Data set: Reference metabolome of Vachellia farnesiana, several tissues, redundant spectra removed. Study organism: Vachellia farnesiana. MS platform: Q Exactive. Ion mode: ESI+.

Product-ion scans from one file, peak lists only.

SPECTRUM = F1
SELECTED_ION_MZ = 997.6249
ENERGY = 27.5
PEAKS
86.097:25%
98.984:2%
104.107:4%
125.000:16%
184.073:100%
502.330:2%
520.340:18%
$$$$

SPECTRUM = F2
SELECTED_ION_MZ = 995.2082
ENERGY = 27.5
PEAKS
69.034:3%
81.034:3%
85.029:5%
97.029:2%
121.029:12%
127.039:4%
147.044:5%
153.018:8%
187.060:3%
205.070:2%
287.054:2%
297.039:3%
405.060:4%
471.070:3%
513.081:2%
531.092:5%
587.081:100%
588.085:4%
$$$$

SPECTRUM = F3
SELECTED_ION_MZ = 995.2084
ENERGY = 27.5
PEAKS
69.034:4%
81.034:3%
85.029:5%
97.029:2%
109.029:2%
121.029:14%
127.039:5%
147.044:6%
153.018:9%
187.060:4%
205.070:2%
287.053:2%
297.039:4%
315.049:2%
376.057:2%
405.060:5%
471.071:3%
513.081:2%
531.092:6%
587.081:100%
588.085:4%
$$$$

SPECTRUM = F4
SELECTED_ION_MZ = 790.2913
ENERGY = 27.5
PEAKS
97.029:100%
121.029:14%
137.060:6%
151.039:2%
175.075:7%
187.075:2%
217.049:10%
235.060:6%
253.070:5%
$$$$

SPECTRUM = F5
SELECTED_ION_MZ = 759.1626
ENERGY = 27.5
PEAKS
98.976:47%
110.975:13%
116.986:33%
128.986:27%
146.996:23%
158.996:21%
170.996:32%
177.007:27%
189.007:50%
201.007:58%
219.017:54%
237.028:32%
243.017:24%
261.028:100%
279.039:62%
291.039:19%
321.049:33%
381.070:16%
399.080:19%
417.047:82%
435.058:13%
441.091:89%
$$$$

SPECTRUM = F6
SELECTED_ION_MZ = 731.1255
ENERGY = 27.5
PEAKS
91.055:16%
119.049:31%
147.044:100%
158.974:6%
176.984:6%
202.979:6%
218.974:17%
220.990:6%
236.984:15%
260.984:6%
271.006:5%
287.000:18%
321.096:8%
347.021:8%
357.005:4%
365.029:6%
375.015:9%
383.021:7%
393.026:22%
411.036:9%
521.052:5%
539.062:5%
$$$$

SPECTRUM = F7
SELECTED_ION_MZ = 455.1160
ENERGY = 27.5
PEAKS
112.896:46%
455.116:100%
$$$$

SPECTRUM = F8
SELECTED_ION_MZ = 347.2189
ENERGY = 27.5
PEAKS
55.055:1%
56.966:1%
57.071:2%
67.055:1%
69.071:1%
71.086:1%
79.055:1%
81.071:1%
83.086:1%
91.055:1%
93.071:1%
95.049:1%
95.086:1%
105.070:1%
107.086:1%
119.086:1%
131.085:1%
133.101:1%
149.013:1%
193.049:2%
225.158:1%
347.219:100%
$$$$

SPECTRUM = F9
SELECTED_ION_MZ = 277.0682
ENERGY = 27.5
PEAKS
75.014:32%
109.895:36%
133.035:100%
277.067:38%
$$$$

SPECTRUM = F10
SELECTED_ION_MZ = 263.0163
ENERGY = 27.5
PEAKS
119.019:39%
133.035:62%
161.029:78%
173.029:39%
263.016:100%
$$$$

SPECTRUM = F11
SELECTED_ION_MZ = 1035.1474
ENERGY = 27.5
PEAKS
127.039:4%
284.984:9%
302.994:4%
328.974:4%
340.973:7%
343.961:5%
346.985:5%
358.984:81%
372.964:22%
375.994:6%
376.995:76%
382.001:8%
399.986:5%
400.995:5%
417.998:5%
419.006:5%
443.006:5%
467.006:5%
485.016:4%
545.038:23%
626.016:6%
627.021:100%
$$$$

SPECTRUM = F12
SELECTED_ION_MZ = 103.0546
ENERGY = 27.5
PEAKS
51.024:3%
53.039:25%
55.019:1%
56.050:3%
57.054:3%
58.066:3%
59.061:5%
60.045:2%
60.082:4%
60.958:1%
62.061:6%
69.034:2%
73.077:1%
77.039:5%
81.034:3%
85.029:1%
85.077:2%
86.061:6%
87.045:4%
95.050:58%
103.055:100%
$$$$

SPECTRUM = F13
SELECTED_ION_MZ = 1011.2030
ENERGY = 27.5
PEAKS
81.034:3%
85.029:5%
97.029:2%
109.029:2%
127.039:5%
137.023:10%
153.018:9%
163.039:3%
187.060:3%
273.039:2%
297.039:3%
421.055:5%
487.066:2%
529.077:2%
547.087:4%
603.076:100%
604.080:4%
$$$$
